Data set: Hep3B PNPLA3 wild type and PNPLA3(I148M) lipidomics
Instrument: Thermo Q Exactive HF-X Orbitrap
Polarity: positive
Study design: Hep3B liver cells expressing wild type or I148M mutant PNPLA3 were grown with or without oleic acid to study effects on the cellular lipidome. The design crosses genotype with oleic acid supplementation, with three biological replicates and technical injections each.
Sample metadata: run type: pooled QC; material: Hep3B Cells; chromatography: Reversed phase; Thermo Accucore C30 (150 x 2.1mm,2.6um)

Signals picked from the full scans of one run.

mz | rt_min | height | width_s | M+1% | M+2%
896.7694 | 20.01 | 3.1e8 | 5 | 63 | -
782.7224 | 20.01 | 4.4e7 | 5 | 51 | 14
1000.8318 | 20.03 | 3.1e7 | 6 | 80 | 28
686.6271 | 20.03 | 9.1e6 | 264 | - | -
1026.8472 | 20.03 | 8.9e6 | 5 | 81 | 37
886.7851 | 20.04 | 8.0e7 | 6 | 63 | 20
974.8162 | 20.04 | 4.3e7 | 5 | 73 | -
955.7707 | 20.10 | 9.0e6 | 7 | - | -
980.8262 | 20.12 | 9.2e6 | 6 | 54 | 39
945.7302 | 20.12 | 8.6e6 | 6 | 63 | 32
924.8009 | 20.13 | 1.3e9 | 6 | 67 | 23
929.7562 | 20.13 | 2.7e7 | 6 | 65 | 20
1831.5692 | 20.13 | 1.8e7 | 5 | 141 | 91
1857.5851 | 20.13 | 8.4e6 | 5 | 129 | 91
1805.5539 | 20.14 | 2.0e7 | 3 | 108 | 78
912.8000 | 20.14 | 1.7e7 | 6 | 67 | -
903.7405 | 20.14 | 1.2e7 | 7 | 62 | -
625.5184 | 20.14 | 1.1e7 | 6 | 58 | -
898.7853 | 20.16 | 8.3e8 | 4 | 65 | 22
950.8163 | 20.16 | 4.8e8 | 6 | 68 | 24
976.8316 | 20.16 | 4.3e7 | 5 | 81 | 33
1779.5366 | 20.16 | 8.3e6 | 4 | 167 | -
872.7695 | 20.17 | 1.3e8 | 4 | 66 | -
1755.5380 | 20.17 | 1.9e7 | 5 | 121 | 76
1729.5224 | 20.19 | 1.4e7 | 5 | 121 | -
829.7976 | 20.20 | 2.6e8 | 5 | 57 | 18
1660.5357 | 20.20 | 3.1e7 | 5 | 105 | 63
1686.5532 | 20.20 | 2.0e7 | 5 | 118 | 73
828.7906 | 20.20 | 1.5e7 | 5 | - | -
853.7250 | 20.20 | 1.3e7 | 14 | 63 | 23
848.7695 | 20.22 | 1.6e9 | 9 | 59 | 19
603.5340 | 20.22 | 5.6e7 | 9 | 39 | 9
570.5463 | 20.22 | 1.9e7 | 5 | 40 | -
1634.5198 | 20.22 | 1.0e7 | 4 | 126 | -
874.7851 | 20.23 | 1.5e9 | 12 | 61 | 20
1679.5061 | 20.23 | 1.3e8 | 7 | 121 | 75
1705.5216 | 20.23 | 1.1e8 | 9 | 118 | 69
1731.5365 | 20.23 | 5.1e7 | 11 | - | -
1733.5441 | 20.23 | 3.6e7 | 11 | 48 | 18
549.4872 | 20.25 | 1.1e8 | 8 | 37 | -
575.5028 | 20.25 | 1.0e8 | 7 | 40 | -
577.5186 | 20.25 | 6.6e7 | 8 | 41 | 8
822.7539 | 20.26 | 8.8e8 | 7 | 57 | 18
1653.4906 | 20.26 | 9.0e7 | 6 | 112 | 69
523.4716 | 20.26 | 4.1e7 | 7 | 36 | 9
1732.5406 | 20.28 | 5.9e7 | 11 | - | -
1627.4740 | 20.28 | 5.3e7 | 6 | 128 | 72
1601.4590 | 20.28 | 2.0e7 | 5 | 125 | 72
848.8452 | 20.28 | 8.7e6 | 9 | 61 | -
796.7382 | 20.30 | 3.1e8 | 5 | 54 | 14
551.5029 | 20.30 | 3.0e7 | 7 | 38 | 9
900.8009 | 20.31 | 9.9e8 | 11 | 65 | 21
950.8161 | 20.31 | 1.0e8 | 5 | 72 | 28
601.5184 | 20.31 | 4.0e7 | 6 | 42 | -
1757.5528 | 20.31 | 3.2e7 | 7 | 107 | 66
886.7848 | 20.32 | 9.8e6 | 6 | - | -
924.8008 | 20.34 | 1.1e8 | 5 | 67 | -
879.7411 | 20.34 | 1.5e7 | 16 | 61 | -
964.8313 | 20.35 | 1.4e7 | 7 | 55 | 28
898.7851 | 20.37 | 3.8e7 | 5 | 59 | -
938.8161 | 20.37 | 3.2e7 | 7 | 67 | 31
702.6215 | 20.37 | 1.9e7 | 24 | - | -
1002.8480 | 20.39 | 1.3e7 | 6 | 74 | 29
1783.5683 | 20.39 | 1.1e7 | 10 | 125 | 84
926.8166 | 20.40 | 5.5e8 | 6 | 68 | 24
931.7718 | 20.40 | 1.0e7 | 6 | 62 | 23
627.5341 | 20.40 | 1.0e7 | 6 | 45 | 13
810.7540 | 20.41 | 3.5e7 | 5 | 56 | 16
905.7566 | 20.41 | 1.1e7 | 10 | 78 | 24
1809.5839 | 20.41 | 9.5e6 | 6 | 113 | 77
912.8009 | 20.43 | 4.1e7 | 6 | 66 | -
1772.5728 | 20.45 | 1.2e7 | 10 | - | -
1745.5527 | 20.45 | 1.2e7 | 10 | 124 | 77
886.7851 | 20.45 | 1.1e7 | 5 | 70 | -
888.8011 | 20.46 | 6.9e8 | 5 | 64 | 22
976.8322 | 20.46 | 9.3e7 | 5 | 71 | -
893.7562 | 20.46 | 1.3e7 | 5 | 52 | 26
1760.5715 | 20.46 | 1.1e7 | 5 | 69 | -
1719.5386 | 20.46 | 8.2e6 | 12 | 110 | 68
862.7855 | 20.48 | 1.1e9 | 5 | 60 | 19
589.5186 | 20.48 | 3.2e7 | 5 | 40 | -
1733.5529 | 20.48 | 2.4e7 | 5 | 118 | 85
867.7407 | 20.48 | 1.9e7 | 5 | 56 | 20
563.5029 | 20.49 | 4.4e7 | 6 | 37 | 9
1707.5376 | 20.49 | 3.1e7 | 4 | 122 | 73
1797.5835 | 20.49 | 9.4e6 | 9 | 113 | 64
1681.5221 | 20.50 | 2.5e7 | 4 | 116 | 76
836.7698 | 20.52 | 6.3e8 | 5 | 57 | 17
950.8166 | 20.52 | 1.5e8 | 5 | 66 | -
537.4872 | 20.52 | 1.5e7 | 5 | 32 | -
1655.5062 | 20.52 | 1.4e7 | 4 | 107 | 76
1771.5685 | 20.52 | 1.3e7 | 9 | - | -
841.7253 | 20.52 | 1.3e7 | 5 | 52 | 15
1773.5759 | 20.52 | 8.3e6 | 10 | 40 | -
810.7539 | 20.53 | 1.5e8 | 4 | 55 | 16
551.5029 | 20.53 | 1.0e7 | 6 | 44 | -
924.8008 | 20.55 | 1.0e8 | 4 | 62 | -
914.8165 | 20.55 | 6.6e7 | 9 | 67 | 23
1002.8476 | 20.56 | 3.0e7 | 4 | 72 | -
978.8476 | 20.58 | 9.0e8 | 5 | 71 | 26
1005.8619 | 20.58 | 1.9e7 | 8 | 62 | 27
983.8027 | 20.58 | 1.9e7 | 5 | 63 | 30
679.5651 | 20.58 | 8.8e6 | 5 | 45 | -
1913.6469 | 20.59 | 1.0e7 | 4 | 155 | -
952.8321 | 20.61 | 8.2e8 | 5 | 69 | 24
957.7872 | 20.61 | 1.8e7 | 5 | 61 | 22
1887.6301 | 20.61 | 9.5e6 | 5 | 116 | 90
926.8163 | 20.64 | 3.5e8 | 5 | 69 | 22
850.7850 | 20.64 | 1.0e8 | 5 | 57 | 17
940.8315 | 20.64 | 3.7e7 | 5 | 68 | 30
1004.8626 | 20.64 | 2.0e7 | 5 | - | -
369.3512 | 20.64 | 2.0e7 | 4 | - | -
714.6173 | 20.64 | 1.9e7 | 4 | - | -
907.7716 | 20.65 | 2.6e7 | 5 | 61 | 27
1600.4033 | 20.65 | 8.6e6 | 4 | - | -
958.8409 | 20.65 | 8.1e6 | 5 | - | -
1811.6009 | 20.67 | 1.8e7 | 5 | 129 | 86
902.8164 | 20.68 | 3.2e9 | 5 | 63 | 21
1787.5997 | 20.68 | 3.3e8 | 5 | 130 | 85
603.5340 | 20.68 | 1.9e8 | 7 | 43 | 10
894.9353 | 20.70 | 1.0e7 | 6 | - | -
910.7994 | 20.70 | 1.0e7 | 6 | - | -
1761.5843 | 20.71 | 2.6e8 | 5 | 127 | 85
869.2577 | 20.71 | 8.4e6 | 6 | - | -
884.4414 | 20.71 | 8.4e6 | 6 | - | -
1735.5687 | 20.73 | 2.4e8 | 5 | 116 | 80
876.8008 | 20.74 | 2.0e9 | 6 | 63 | 20
577.5185 | 20.76 | 2.2e8 | 5 | 45 | 8
1709.5532 | 20.76 | 1.6e8 | 5 | 134 | 78
843.5744 | 20.76 | 8.2e6 | 5 | - | -
850.7852 | 20.77 | 1.7e9 | 5 | 60 | 18
1683.5376 | 20.77 | 1.6e8 | 5 | 122 | 76
551.5028 | 20.79 | 1.4e8 | 5 | 43 | 8
1657.5217 | 20.79 | 9.9e7 | 4 | 101 | 63
855.7412 | 20.79 | 1.3e7 | 6 | 56 | 19
824.7696 | 20.80 | 1.0e9 | 5 | 58 | 17
1631.5064 | 20.80 | 4.4e7 | 4 | 125 | 73
579.5341 | 20.82 | 1.6e7 | 3 | 30 | -
829.7250 | 20.82 | 1.5e7 | 5 | 58 | 24
978.8478 | 20.82 | 1.3e7 | 4 | 62 | -
952.8321 | 20.83 | 2.4e7 | 4 | 83 | -
914.8167 | 20.83 | 8.6e6 | 5 | 63 | -
966.8477 | 20.85 | 1.4e7 | 5 | 75 | 31
907.7716 | 20.85 | 8.4e6 | 5 | 62 | -
926.8168 | 20.86 | 1.1e7 | 6 | - | -
881.7564 | 20.86 | 1.0e7 | 5 | 59 | 21
888.8004 | 20.88 | 8.4e6 | 5 | 55 | -
980.8634 | 20.89 | 3.5e8 | 4 | 71 | 25
928.8319 | 20.91 | 2.6e8 | 12 | 65 | 23
954.8476 | 20.91 | 2.3e8 | 8 | 73 | 26
838.7851 | 20.91 | 7.5e7 | 5 | 54 | 16
940.8317 | 20.91 | 1.7e7 | 7 | 69 | -
916.8322 | 20.92 | 4.6e8 | 5 | 70 | 23
1004.8635 | 20.92 | 1.7e7 | 6 | 79 | -
369.3512 | 20.92 | 1.5e7 | 5 | 33 | -
617.5496 | 20.92 | 1.5e7 | 5 | 38 | 12
921.7873 | 20.92 | 1.1e7 | 5 | 60 | 20
690.6179 | 20.92 | 8.0e6 | 5 | 51 | -
1790.6187 | 20.94 | 1.1e7 | 5 | 74 | 33
890.8166 | 20.95 | 9.8e8 | 5 | 62 | 21
1763.6005 | 20.95 | 1.9e7 | 5 | 149 | 83
914.8169 | 20.95 | 9.3e6 | 5 | 47 | -
591.5341 | 20.97 | 3.7e7 | 5 | 37 | 7
942.8472 | 20.97 | 2.2e7 | 12 | 78 | -
895.7721 | 20.97 | 2.1e7 | 6 | 67 | 27
978.8475 | 20.97 | 1.5e7 | 7 | 61 | -
1737.5843 | 20.98 | 2.2e7 | 5 | 122 | 80
864.8010 | 21.00 | 7.6e8 | 5 | 61 | 19
869.7563 | 21.00 | 2.3e7 | 5 | 57 | 18
1711.5682 | 21.00 | 1.7e7 | 5 | 124 | 86
920.8248 | 21.00 | 8.1e6 | 5 | 53 | 23
1006.8790 | 21.01 | 1.5e8 | 6 | 75 | 28
565.5185 | 21.01 | 1.8e7 | 5 | 40 | 10
838.7854 | 21.03 | 2.7e8 | 5 | 60 | 19
952.8322 | 21.04 | 1.5e7 | 5 | 71 | -
843.7407 | 21.04 | 1.2e7 | 5 | 55 | 20
980.8637 | 21.06 | 2.3e8 | 5 | 70 | 26
968.8635 | 21.06 | 1.7e7 | 5 | 69 | 26
1032.8943 | 21.06 | 1.3e7 | 5 | 86 | 40
985.8189 | 21.06 | 9.6e6 | 5 | 72 | 26
742.6489 | 21.07 | 8.3e6 | 4 | - | -
935.8032 | 21.10 | 3.5e7 | 5 | 61 | 22
986.8725 | 21.10 | 1.2e7 | 5 | 69 | 20
951.7773 | 21.10 | 9.1e6 | 4 | 49 | 26
957.8648 | 21.12 | 3.6e7 | 21 | 63 | 22
930.8480 | 21.13 | 2.5e9 | 5 | 66 | 22
1843.6632 | 21.13 | 1.3e8 | 4 | 134 | 86
631.5654 | 21.13 | 8.8e7 | 6 | 48 | 11
603.5342 | 21.13 | 5.1e7 | 7 | 38 | -
1817.6475 | 21.16 | 1.2e8 | 5 | 127 | 85
904.8325 | 21.17 | 2.3e9 | 5 | 66 | 21
1791.6323 | 21.17 | 1.3e8 | 5 | 127 | 78
909.7889 | 21.17 | 2.4e7 | 5 | 59 | 23
605.5500 | 21.19 | 8.2e7 | 6 | 43 | 10
928.8324 | 21.19 | 1.6e7 | 5 | 78 | -
1765.6167 | 21.21 | 1.0e8 | 5 | 131 | 87
878.8168 | 21.22 | 1.9e9 | 6 | 61 | 20
1739.6007 | 21.22 | 1.1e8 | 4 | 120 | 72
577.5186 | 21.22 | 4.1e7 | 9 | 39 | -
883.7718 | 21.24 | 2.0e7 | 7 | 67 | 26
1713.5848 | 21.25 | 6.5e7 | 4 | 124 | 77
852.8010 | 21.26 | 1.1e9 | 5 | 60 | 19
579.5342 | 21.26 | 8.0e7 | 6 | 42 | 8
551.5029 | 21.26 | 3.6e7 | 5 | 34 | 9
1687.5682 | 21.26 | 3.5e7 | 4 | 143 | 76
857.7559 | 21.28 | 2.5e7 | 5 | 64 | 21
1008.8946 | 21.31 | 5.1e7 | 5 | 73 | 27
666.6186 | 21.31 | 2.6e7 | 5 | 59 | 17
1263.1710 | 21.31 | 1.8e7 | 5 | 97 | 48
369.3513 | 21.33 | 2.1e8 | 5 | 30 | 4
956.8626 | 21.33 | 5.0e7 | 21 | - | -
692.6336 | 21.33 | 2.8e7 | 4 | 54 | 14
1211.1397 | 21.33 | 1.9e7 | 4 | 90 | 42
1807.6929 | 21.33 | 8.2e6 | 4 | 130 | 102
1289.1876 | 21.33 | 8.0e6 | 7 | 104 | 54
944.8637 | 21.34 | 1.1e8 | 5 | 68 | 25
982.8791 | 21.34 | 5.9e7 | 8 | 80 | -
866.8168 | 21.37 | 4.9e7 | 4 | 61 | 20
1032.8946 | 21.37 | 1.2e7 | 5 | 84 | -
918.8483 | 21.38 | 3.0e8 | 5 | 66 | 23
718.6488 | 21.38 | 1.5e7 | 6 | 54 | 15
923.8035 | 21.38 | 1.4e7 | 6 | 65 | 21
1006.8796 | 21.40 | 1.0e7 | 8 | 72 | -
892.8327 | 21.43 | 3.0e8 | 5 | 63 | 22
897.7878 | 21.43 | 1.8e7 | 5 | 61 | 20
681.6500 | 21.43 | 1.4e7 | 58 | - | -
1034.9102 | 21.44 | 2.0e7 | 9 | 74 | 30
866.8171 | 21.47 | 1.3e8 | 5 | 63 | 20
871.7726 | 21.47 | 8.6e6 | 4 | 54 | 17
1381.2498 | 21.50 | 8.5e6 | 5 | 103 | 53
369.3514 | 21.52 | 1.1e8 | 6 | 29 | 4
744.6651 | 21.54 | 1.3e8 | 5 | 58 | 17
984.8941 | 21.54 | 5.7e7 | 12 | 91 | 42
1471.2969 | 21.54 | 2.6e7 | 5 | 106 | 56
963.8352 | 21.54 | 2.2e7 | 6 | 70 | 28
1685.5108 | 21.54 | 1.3e7 | 5 | 123 | 73
1014.9050 | 21.54 | 8.3e6 | 5 | 52 | 30
958.8797 | 21.55 | 1.0e9 | 5 | 68 | 25
701.6185 | 21.55 | 4.0e7 | 57 | 51 | -
659.5970 | 21.55 | 2.1e7 | 6 | 46 | 15
1899.7274 | 21.55 | 1.2e7 | 5 | 138 | 92
603.5345 | 21.55 | 8.0e6 | 5 | 38 | -
1873.7106 | 21.56 | 1.8e7 | 4 | 120 | 84
1659.4955 | 21.56 | 9.5e6 | 4 | 112 | 68
932.8640 | 21.58 | 9.9e8 | 6 | 67 | 22
937.8193 | 21.59 | 2.5e7 | 6 | 65 | 20
1847.6946 | 21.59 | 1.8e7 | 5 | 126 | 97
988.8893 | 21.59 | 9.4e6 | 6 | 63 | 26
770.6808 | 21.59 | 8.3e6 | 4 | 67 | 26
633.5812 | 21.61 | 1.7e7 | 8 | 48 | 13
1821.6790 | 21.62 | 1.8e7 | 5 | 122 | 78
605.5500 | 21.62 | 1.5e7 | 8 | 42 | -
906.8483 | 21.64 | 8.6e8 | 6 | 65 | 22
911.8034 | 21.65 | 2.8e7 | 6 | 67 | 24
1795.6627 | 21.65 | 2.0e7 | 4 | 115 | 74
962.8730 | 21.65 | 1.1e7 | 4 | 60 | 21
685.6237 | 21.67 | 1.8e7 | 59 | 53 | -
1769.6473 | 21.67 | 1.4e7 | 4 | 134 | 68
880.8328 | 21.68 | 5.5e8 | 5 | 61 | 19
885.7879 | 21.68 | 2.2e7 | 4 | 59 | 18
579.5345 | 21.68 | 2.0e7 | 5 | 46 | 8
607.5657 | 21.68 | 1.8e7 | 6 | 45 | 9
1743.6317 | 21.68 | 8.1e6 | 4 | 123 | 72
1010.9104 | 21.70 | 1.2e7 | 6 | 74 | 32
1333.3216 | 21.73 | 1.2e8 | 4 | 93 | 45
1332.3157 | 21.73 | 1.1e7 | 4 | - | -
675.6773 | 21.74 | 6.9e7 | 5 | 50 | 12
1983.9245 | 21.74 | 2.4e7 | 4 | 123 | 84
972.8946 | 21.74 | 2.0e7 | 5 | 68 | 23
1026.9950 | 21.74 | 1.2e7 | 4 | 72 | 25
369.3512 | 21.76 | 1.5e9 | 6 | 30 | 4
1326.2777 | 21.76 | 2.3e8 | 5 | 97 | 49
1976.8805 | 21.76 | 3.7e7 | 4 | 141 | 105
1325.2715 | 21.76 | 1.5e7 | 5 | - | -
257.2261 | 21.76 | 1.5e7 | 6 | 22 | -
215.1794 | 21.76 | 1.0e7 | 6 | 16 | -
259.2418 | 21.76 | 1.0e7 | 6 | 19 | -
287.2731 | 21.76 | 9.6e6 | 6 | 26 | -
668.6336 | 21.77 | 1.6e8 | 6 | 51 | 13
1019.9512 | 21.77 | 2.8e7 | 5 | 83 | 34
243.2106 | 21.77 | 1.7e7 | 6 | 18 | -
1302.2063 | 21.77 | 1.0e7 | 6 | 97 | 58
1319.2344 | 21.79 | 3.7e8 | 5 | 95 | 49
1969.8349 | 21.79 | 6.1e7 | 5 | 139 | 105
946.8792 | 21.80 | 2.9e7 | 8 | 66 | 21
694.6494 | 21.82 | 1.2e7 | 6 | 60 | 15
1345.2499 | 21.82 | 1.1e7 | 5 | 101 | 62
920.8637 | 21.83 | 3.8e7 | 6 | 65 | 21
1943.8191 | 21.83 | 1.1e7 | 4 | 162 | 103
1293.2186 | 21.85 | 4.2e7 | 4 | 99 | 51
1917.8034 | 21.85 | 1.3e7 | 3 | 147 | -
720.6649 | 21.85 | 1.1e7 | 4 | 58 | 17
1267.2031 | 21.88 | 1.3e8 | 4 | 91 | 46
1891.7885 | 21.88 | 6.6e7 | 4 | 137 | 102
383.3669 | 21.88 | 2.8e7 | 5 | 29 | 4
642.6181 | 21.88 | 2.6e7 | 4 | 45 | 12
1250.1761 | 21.88 | 1.6e7 | 4 | 105 | 50
1307.2342 | 21.88 | 1.4e7 | 5 | 104 | 55
746.6813 | 21.89 | 9.0e7 | 4 | 57 | 16
1371.2660 | 21.89 | 1.6e7 | 4 | 121 | 63
894.8481 | 21.89 | 1.5e7 | 5 | 62 | 22
986.9108 | 21.93 | 6.7e8 | 5 | 71 | 26
991.8656 | 21.93 | 2.0e7 | 5 | 76 | 29
1013.9269 | 21.93 | 1.9e7 | 12 | 61 | 22
687.6287 | 21.93 | 1.4e7 | 5 | 43 | 12
1010.9102 | 21.93 | 9.7e6 | 11 | 85 | -
960.8952 | 21.97 | 5.5e8 | 6 | 68 | 25
965.8503 | 21.97 | 1.8e7 | 7 | 78 | 26
1012.9251 | 22.01 | 2.2e7 | 12 | - | -
682.6536 | 22.01 | 8.1e6 | 192 | 35 | -
934.8794 | 22.02 | 2.4e8 | 9 | 65 | 22
772.6960 | 22.04 | 3.0e7 | 4 | 58 | 18
939.8347 | 22.05 | 1.0e7 | 10 | 69 | 25
798.7118 | 22.07 | 1.2e7 | 5 | 67 | 20
908.8639 | 22.10 | 1.3e8 | 5 | 64 | 22
1000.9267 | 22.13 | 3.7e7 | 5 | 73 | 28
974.9112 | 22.16 | 5.6e7 | 8 | 68 | 24
369.3514 | 22.25 | 1.6e8 | 5 | 30 | 4
1375.2971 | 22.27 | 7.2e7 | 5 | 108 | 56
696.6651 | 22.27 | 3.3e7 | 5 | 52 | 13
948.8954 | 22.27 | 2.7e7 | 11 | 68 | 23
1014.9422 | 22.31 | 2.2e8 | 5 | 71 | 27
922.8792 | 22.31 | 9.7e6 | 5 | 66 | 25
1019.8969 | 22.31 | 9.3e6 | 5 | 75 | 24
988.9266 | 22.34 | 2.5e8 | 11 | 71 | 26
993.8822 | 22.34 | 1.3e7 | 5 | 74 | 28
774.7118 | 22.38 | 1.7e7 | 4 | 59 | 16
369.3513 | 22.40 | 1.3e8 | 5 | 30 | 4
1323.2652 | 22.40 | 4.8e7 | 5 | 94 | 48
1975.8816 | 22.40 | 1.3e7 | 4 | 143 | -
962.9109 | 22.48 | 2.6e8 | 5 | 68 | 23
967.8668 | 22.48 | 1.6e7 | 5 | 68 | 24
936.8955 | 22.52 | 1.1e8 | 5 | 65 | 22
1002.9427 | 22.66 | 1.9e7 | 12 | 72 | 27
976.9271 | 22.69 | 2.7e7 | 5 | 67 | 24
1042.9741 | 22.69 | 1.7e7 | 6 | 79 | 31
950.9111 | 22.75 | 1.1e7 | 5 | 64 | 22
369.3515 | 22.78 | 4.5e7 | 5 | 30 | 4
1431.3594 | 22.78 | 2.4e7 | 5 | 104 | 57
724.6965 | 22.78 | 1.1e7 | 5 | 55 | 15
1016.9582 | 22.89 | 5.6e7 | 7 | 76 | 28
990.9426 | 22.91 | 9.4e7 | 6 | 70 | 25
369.3514 | 22.96 | 8.9e6 | 5 | 27 | 3
964.9269 | 22.99 | 4.7e7 | 7 | 71 | 24
369.3515 | 23.35 | 5.6e7 | 6 | 29 | 4
1487.4224 | 23.37 | 3.3e7 | 5 | 113 | 65
752.7278 | 23.37 | 1.5e7 | 6 | 56 | 17
1018.9737 | 23.43 | 9.7e6 | 8 | 72 | 29
992.9580 | 23.51 | 8.2e6 | 6 | 72 | 26
369.3515 | 24.02 | 1.0e7 | 6 | 31 | 5
